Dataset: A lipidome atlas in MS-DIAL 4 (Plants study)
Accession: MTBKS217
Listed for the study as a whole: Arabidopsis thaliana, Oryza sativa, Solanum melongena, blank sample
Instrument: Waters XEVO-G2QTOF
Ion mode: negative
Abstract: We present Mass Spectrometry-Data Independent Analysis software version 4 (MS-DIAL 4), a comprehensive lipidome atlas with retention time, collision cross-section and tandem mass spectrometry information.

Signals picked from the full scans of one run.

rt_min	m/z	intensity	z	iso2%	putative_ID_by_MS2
3.02	281.2498	2.3e3	1	-
3.02	844.5364	3.4e3	1	-
3.02	837.5326	1.4e3	1	-
3.03	605.4064	1.3e3	1	-
3.05	946.6041	1.9e3	-	-
3.08	180.8419	9.0e2	-	-
3.09	810.5315	1.8e3	1	-
3.11	858.5509	1.3e4	1	17
3.11	842.5588	1.7e3	1	-
3.12	415.3442	8.7e2	-	-
3.15	812.5249	1.2e3	1	-
3.16	159.9795	8.9e2	-	-
3.17	593.4083	6.7e3	1	7
3.17	820.5386	3.0e3	1	20
3.17	835.5302	1.7e3	-	-
3.17	583.3804	1.5e3	-	-
3.18	811.4728	3.3e3	1	20
3.20	619.4226	2.7e4	1	11
3.21	609.3939	4.1e3	1	51
3.24	818.5550	1.1e3	-	-
3.26	837.4845	1.1e5	1	23
3.26	834.5549	6.8e3	1	16
3.26	935.4542	1.9e3	1	-
3.26	905.4654	1.4e3	-	-
3.27	853.4881	1.6e3	1	-
3.28	763.4620	3.0e3	1	-
3.29	607.4250	3.8e3	-	-
3.31	953.5494	6.5e4	1	20
3.31	1067.5284	5.5e3	1	-
3.31	970.5410	4.6e3	1	-
3.32	943.5197	4.3e3	1	50
3.32	1021.5355	1.5e3	-	-
3.32	907.5396	8.9e2	-	-
3.32	860.5666	8.5e2	1	-
3.33	619.4226	1.5e4	1	-
3.33	787.4695	3.6e3	1	22
3.33	1005.5141	2.1e3	-	-
3.33	636.4136	1.1e3	-	-
3.35	609.3936	2.2e3	1	-
3.36	736.4956	5.9e3	1	9
3.36	803.4784	2.2e3	1	-
3.37	813.4864	5.6e3	1	19
3.37	176.8442	1.3e3	-	-
3.37	633.4389	1.0e3	-	-
3.37	180.8401	9.6e2	-	-
3.37	283.2658	4.4e3	1	-
3.37	765.4725	3.3e3	1	-
3.38	178.8425	2.3e3	-	-
3.39	824.5462	3.0e3	1	-
3.39	1143.6300	2.5e3	1	26
3.40	777.4779	3.1e3	1	-
3.40	848.5743	1.1e3	1	27
3.40	740.4598	9.8e2	-	-
3.42	621.4382	2.7e4	1	10
3.42	967.5637	5.6e3	1	25
3.42	801.4853	3.1e3	1	-
3.42	638.4351	1.2e3	1	-
3.44	839.4996	6.5e4	1	21
3.44	611.4122	2.6e3	1	-
3.46	855.5040	8.1e3	1	-	PI 36:5, C45H77O13P [M-H]-
3.49	955.5637	3.6e4	-	-
3.49	765.4795	9.9e3	1	12
3.49	789.4816	5.2e3	1	-
3.49	947.5378	1.4e3	-	-
3.49	178.8398	1.4e3	-	-
3.50	946.5365	1.4e3	-	-
3.50	972.5569	9.6e2	1	-
3.52	738.5098	1.2e4	1	-	C41H74NO8P [M-H]-
3.52	781.4661	4.3e3	1	-
3.52	800.5478	1.2e3	-	-
3.55	791.4962	4.5e5	1	16
3.55	805.5113	1.2e4	1	19
3.55	1561.9998	1.1e4	1	56
3.55	905.4752	9.3e3	-	-
3.55	808.4862	7.1e3	-	-
3.55	907.4798	2.1e3	-	-
3.55	997.6012	1.3e3	-	-
3.58	981.5807	2.1e5	1	21
3.58	815.5001	1.4e5	1	21
3.58	1487.9729	1.7e4	1	42
3.58	995.5955	7.8e3	-	-
3.58	833.5100	1.8e3	-	-
3.61	741.4731	7.3e4	1	-
3.61	831.5053	1.1e4	-	-
3.61	822.5300	6.8e3	1	-
3.61	844.5292	1.3e3	-	-
3.61	971.5506	1.2e3	-	-
3.65	857.5145	5.0e3	-	-
3.68	743.4876	9.6e4	1	13	PG 34:3, C40H73O10P [M-H]-
3.68	829.5149	6.3e3	1	-
3.68	843.4146	4.7e3	1	-
3.71	708.4705	3.4e3	-	-
3.71	769.5021	2.9e3	1	-
3.73	817.5143	1.1e5	1	-
3.73	793.5114	6.7e4	1	-
3.73	983.5958	3.0e4	1	-
3.73	1566.0205	4.4e3	-	-
3.76	824.5466	4.4e4	1	-	PC 36:5, C44H78NO8P [M+HCOO]-
3.76	1492.9990	2.9e3	-	-
3.76	1490.9845	1.5e3	-	-
3.80	1518.0156	4.9e3	1	-
3.80	858.5518	1.8e3	-	-
3.80	844.5418	1.4e3	-	-
3.80	861.5417	9.7e2	-	-
3.83	819.5274	7.8e5	-	-
3.83	821.5345	1.2e5	1	4
3.83	1594.0538	2.6e4	-	-
3.83	1520.0266	1.5e4	-	-
3.83	736.4930	1.4e4	1	-	PE 36:5, C41H72NO8P [M-H]-
3.83	836.5228	6.8e3	-	-
3.83	809.4973	2.8e3	1	-
3.83	1523.0287	2.3e3	-	-
3.83	935.5140	1.9e3	-	-
3.87	746.5060	2.7e4	1	-
3.87	843.5277	1.5e4	-	-
3.87	710.4839	4.4e3	-	-
3.87	683.4681	3.8e3	1	-
3.87	845.5348	2.9e3	-	-
3.87	1494.0213	2.6e3	1	-
3.87	845.4329	2.0e3	-	-
3.87	1570.0511	1.2e3	-	-
3.90	959.5967	1.1e5	1	20
3.90	719.4884	4.4e4	1	-	PG 32:1, C38H73O10P [M-H]-
3.90	973.6109	3.7e3	1	-
3.93	800.5446	6.0e4	1	13	PC 34:3, C42H78NO8P [M+HCOO]-
3.93	795.5266	2.6e4	-	-
3.93	985.6111	1.2e4	-	-
3.93	742.5492	2.4e3	-	-
3.93	812.5178	1.2e3	-	-
3.93	798.5393	8.6e2	-	-
3.97	826.5603	9.5e4	1	17
3.97	807.5305	1.7e3	1	-
3.97	840.5774	1.7e3	-	-
4.00	721.5031	6.1e4	-	-
4.00	712.4927	2.5e4	1	-	PE 34:3, C39H72NO8P [M-H]-
4.03	821.5426	9.7e4	1	-
4.03	686.4862	6.3e3	-	-
4.03	839.5377	1.6e3	-	-
4.06	738.5080	5.6e4	1	12	PE 36:4, C41H74NO8P [M-H]-
4.06	747.5182	2.8e4	1	4	PG 34:1, C40H77O10P [M-H]-
4.06	845.5479	9.9e3	-	-	SQDG 36:2, C45H82O12S [M-H]-
4.06	685.4826	8.3e3	-	-	C38H70O8P-
4.06	1496.0448	1.8e3	-	-
4.06	813.5256	1.1e3	-	-
4.10	961.6124	5.6e4	1	-
4.10	862.5520	2.3e3	-	-
4.10	711.4978	2.1e3	-	-
4.10	976.6300	1.4e3	-	-
4.10	814.5636	1.2e3	1	-
4.10	771.5263	1.2e3	-	-
4.10	999.6246	1.1e3	-	-
4.12	847.5553	2.6e3	1	-
4.14	802.5603	1.5e5	1	15
4.14	1560.1181	6.3e3	-	-
4.14	835.5634	1.9e3	-	-
4.14	1563.1373	9.2e2	-	-
4.16	764.5248	1.0e3	-	-
4.17	1555.1141	1.2e3	-	-
4.17	735.5130	1.0e3	-	-
4.19	797.5437	3.2e4	1	15
4.19	773.5352	2.8e3	1	-
4.19	822.5502	2.5e3	-	-
4.19	1472.0706	1.2e3	-	-
4.22	714.5097	8.8e4	1	11	C39H73NO8P-
4.22	828.5774	2.9e4	1	-
4.22	1468.0471	2.7e3	-	-
4.22	1498.0772	1.7e3	-	-
4.22	1500.0935	1.1e3	-	-
4.22	911.5219	1.0e3	-	-
4.24	823.5601	4.1e4	1	15
4.24	1493.0716	6.3e3	-	-
4.24	747.5204	5.7e3	1	-
4.24	937.5392	3.5e3	-	-
4.24	840.5519	3.3e3	1	-
4.24	1526.0875	9.8e2	-	-
4.28	987.6281	1.4e4	1	21
4.28	813.5272	3.4e3	1	50
4.28	687.4987	1.8e3	1	-
4.28	847.5725	8.8e2	-	-
4.28	977.6214	8.8e2	-	-
4.31	740.5254	1.4e4	-	-	PE 36:3, C41H76NO8P [M-H]-
4.31	816.5783	4.0e3	1	-
4.31	863.5737	1.5e3	-	-
4.31	831.5882	1.0e3	-	-
4.33	854.5927	2.6e3	-	-
4.33	778.5645	2.5e3	1	-
4.35	749.5353	2.3e4	1	12	PG 34:0, C40H79O10P [M-H]-
4.35	963.6275	1.3e4	1	17
4.35	849.5733	2.4e3	1	-
4.35	842.5918	1.8e3	1	-
4.35	811.5571	1.4e3	-	-
4.35	812.5512	1.4e3	-	-
4.38	741.5284	6.1e3	-	-
4.38	1001.6439	1.2e3	1	-
4.39	837.5751	5.2e3	1	-
4.39	713.5128	3.4e3	-	-
4.39	766.5415	2.9e3	1	19
4.41	804.5765	5.0e4	1	13
4.41	728.5227	2.1e3	1	-
4.41	1564.1414	1.9e3	1	-
4.43	1559.1305	1.4e3	1	-
4.44	799.5584	4.4e4	1	15
4.44	816.5528	4.1e3	1	-
4.44	789.5281	3.3e3	1	38
4.45	180.8381	1.1e3	-	-
4.48	1065.4895	7.9e3	1	60
4.48	989.6427	7.1e3	1	27
4.48	968.5091	6.2e3	1	31
4.48	716.5234	3.5e3	1	-
4.51	951.5125	5.3e5	1	42
4.51	965.5284	1.5e4	1	44
4.51	825.5745	9.9e3	1	22
4.51	990.5352	2.6e3	1	-
4.51	989.5395	2.1e3	-	-
4.51	941.4920	1.7e3	-	-
4.51	995.5232	9.6e2	-	-
4.51	984.5094	9.0e2	1	-
4.57	830.5911	4.3e4	1	16	PC 36:2, C44H84NO8P [M+HCOO]-
4.59	857.6108	1.7e3	1	-
4.61	815.5634	2.3e3	-	-
4.61	842.5657	1.1e3	-	-
4.62	742.5398	4.2e4	1	13
4.62	1529.1257	1.1e3	1	-
4.64	1486.0909	2.5e3	1	-
4.65	814.5621	4.1e3	-	-
4.65	1015.6617	1.7e3	1	18
4.65	813.5613	1.1e3	-	-
4.65	846.6301	8.7e2	-	-
4.67	965.6434	2.8e3	1	-
4.68	768.5570	6.3e3	1	-
4.70	933.5026	1.4e3	1	39
4.71	801.5744	1.5e4	1	19
4.71	818.5693	3.5e3	1	29
4.71	791.5458	3.4e3	1	54
4.71	367.3578	1.3e3	-	-
4.71	853.5342	1.2e3	-	-
4.71	839.5979	1.1e3	-	-
4.71	582.5257	8.4e2	-	-
4.72	915.5528	2.8e3	1	18
4.72	869.5673	8.5e2	-	-
4.74	991.6611	2.4e3	-	-
4.74	180.8396	8.9e2	-	-
4.76	1065.4926	3.4e3	1	58
4.76	968.5111	2.1e3	1	51
4.76	989.5400	1.3e3	1	69
4.76	941.4779	1.2e3	1	-
4.78	951.5137	3.5e4	1	44
4.78	784.5432	1.3e3	1	30
4.78	670.5643	1.2e3	-	-
4.79	844.5950	2.1e3	1	34
4.79	741.5417	1.3e3	-	-
4.79	774.6046	1.3e3	-	-
4.79	872.5948	9.5e2	1	-
4.81	768.5562	8.4e3	1	11	PE 38:3, C43H80NO8P [M-H]-
4.83	756.5569	8.8e2	-	-
4.85	832.6073	1.4e4	1	19
4.85	941.5662	1.3e3	-	-
4.85	898.6645	9.8e2	-	-
4.85	819.5626	9.8e2	-	-
4.86	860.6470	2.4e4	1	19	HexCer 40:1;O4, C46H89NO10 [M+HCOO]-
4.86	827.5895	1.4e4	1	18
4.86	850.6171	5.4e3	1	52
4.86	877.6372	3.4e3	1	-
4.86	814.6422	2.3e3	-	-
4.86	817.5602	1.9e3	-	-
4.86	928.6395	1.1e3	-	-
4.88	974.6241	2.4e3	1	-
4.88	815.6353	1.5e3	-	-
4.88	912.6158	1.1e3	1	-
4.88	661.5087	8.9e2	-	-
4.90	841.6092	8.6e2	-	-
4.91	1017.6739	2.0e3	1	-
4.91	853.6125	1.6e3	-	-
4.92	744.5547	2.5e3	1	13
4.93	100.9335	2.7e3	-	-
4.93	815.5749	1.5e3	-	-
4.93	695.4665	1.0e3	-	-
4.93	671.4655	9.4e2	1	-
4.94	109.0408	1.5e3	-	-
4.94	998.5230	1.4e3	-	-
4.95	935.5189	1.1e4	1	45
4.95	952.5130	8.6e2	-	-
4.96	1049.5085	1.3e3	1	-
4.96	450.3480	1.3e3	-	-
4.96	843.5977	1.1e3	-	-
4.97	1049.4955	9.3e2	-	-
4.98	846.6255	9.8e2	-	-
4.99	844.6480	1.9e3	-	-
4.99	997.5186	1.8e3	-	-
4.99	798.5597	1.0e3	1	35
5.01	858.6218	7.0e3	1	23	PC 38:2, C46H88NO8P [M+HCOO]-
5.01	848.5960	1.0e3	1	-
5.01	684.5779	9.9e2	-	-
5.02	842.6224	6.2e3	-	-
5.02	956.6052	1.5e3	-	-
5.04	999.5334	8.9e2	-	-
5.07	770.5706	2.4e4	1	14
5.07	870.5103	8.7e2	-	-
5.08	1542.1406	1.1e3	1	69
5.09	838.5616	1.1e3	-	-
5.10	874.6619	4.6e3	1	20
5.10	891.6505	1.3e3	1	-
5.10	955.5401	9.8e2	-	-
5.10	864.6349	2.6e3	1	55
5.11	953.5226	2.7e3	-	-
5.11	627.4774	1.0e3	-	-
5.11	637.5053	9.1e2	-	-
5.13	178.8423	1.7e3	-	-
5.15	856.6484	2.1e3	1	-
5.15	972.5284	1.7e3	-	-
5.15	846.6126	1.7e3	1	44
5.15	829.6032	4.4e3	1	18
5.16	176.8434	1.4e3	-	-
5.16	695.4639	8.8e2	-	-
5.17	969.5220	6.7e3	1	44
5.17	158.9755	2.7e3	-	-
5.17	982.5189	8.9e2	-	-
5.19	883.5415	1.7e3	-	-
5.19	884.5446	1.6e3	1	-
5.19	609.5558	1.4e3	1	-
5.20	715.5858	1.9e3	1	-
5.20	1083.4998	1.1e3	1	-
5.21	812.5708	4.2e3	1	-
5.21	688.5644	2.2e3	1	45
5.22	698.5946	7.3e3	1	-
5.22	1547.1168	1.7e3	-	-
5.22	652.5839	1.1e3	1	-
5.25	981.5281	2.4e3	-	-
5.25	1591.1312	1.4e3	1	-
5.25	1545.1205	1.4e3	-	-
5.25	1079.4073	9.6e2	-	-
5.28	937.5336	8.7e5	1	41
5.28	951.5478	2.2e4	1	49
5.28	937.8818	9.8e3	-	-
5.28	937.7800	8.1e3	-	-
5.28	954.5329	6.6e3	1	28
5.28	927.5072	3.0e3	1	70
5.28	982.5270	2.4e3	1	-
5.28	989.4925	1.8e3	-	-
5.28	936.5349	1.2e3	-	-
5.28	796.5849	1.0e3	1	-
5.28	1081.4030	9.7e2	-	-
5.30	990.5080	1.6e3	-	-
5.31	987.5611	1.3e3	-	-
5.34	888.6784	1.1e4	1	18	C48H93NO10 [M+HCOO]-
5.34	1051.5099	1.0e4	1	49
5.34	976.5563	3.1e3	-	-
5.34	975.5627	2.5e3	-	-
5.34	988.5678	1.4e3	-	-
5.34	1003.5635	9.3e2	1	-
5.37	878.6492	2.6e3	-	-
5.37	1003.6568	1.7e3	1	-
5.37	905.6709	1.6e3	1	-
5.39	1045.7025	1.3e3	1	-
5.39	842.6722	9.6e2	1	-
5.41	997.5565	2.5e3	1	60
5.42	879.6382	3.3e3	1	24
5.42	814.5827	2.5e3	1	23
5.42	815.5811	1.8e3	1	-
5.42	717.6011	1.5e3	-	-
5.42	842.5948	1.0e3	-	-
5.42	843.5912	9.8e2	-	-
5.43	700.6092	4.0e3	1	-
5.43	690.5800	2.0e3	1	31
5.44	671.4624	1.0e3	1	-
5.44	863.6477	1.0e3	1	-
5.45	872.6773	3.9e3	1	17
5.45	695.4662	1.0e3	-	-
5.45	986.6522	9.0e2	1	-
5.46	862.6457	1.9e3	-	-
5.46	796.5782	2.6e3	1	-
5.47	682.5993	5.8e3	1	-
5.47	699.5899	1.9e3	-	-
5.47	700.5932	1.4e3	-	-
5.47	672.5732	1.2e3	1	39
5.47	903.6891	1.2e3	-	-
5.47	938.6578	8.7e2	-	-
5.49	870.6654	1.1e4	1	-	C49H92NO11-
5.49	712.6112	8.9e3	1	16	C42H82NO7-
5.49	826.5864	5.5e3	1	22
5.49	887.6592	4.7e3	1	-
5.49	702.5824	4.1e3	1	45
5.49	729.5993	3.9e3	1	-
5.49	860.6384	2.9e3	1	-
5.49	984.6467	1.3e3	-	-
5.49	974.7230	1.0e3	1	-
5.49	751.6336	9.5e2	-	-
5.51	886.6550	4.4e3	-	-
5.51	811.6204	2.3e3	1	23
5.53	1000.7339	2.1e3	1	-
5.53	810.6081	1.1e3	-	-
5.55	798.6016	1.7e4	1	17	PE 40:2, C45H86NO8P [M-H]-
5.55	867.6276	9.4e2	-	-
5.56	902.6935	3.3e3	1	25
5.56	892.6630	1.9e3	1	41
5.56	1016.6721	1.2e3	1	20
5.56	919.6869	1.1e3	1	-
5.60	937.5337	5.1e4	1	46
5.60	178.8428	2.0e3	-	-
5.60	976.5545	1.8e3	1	52
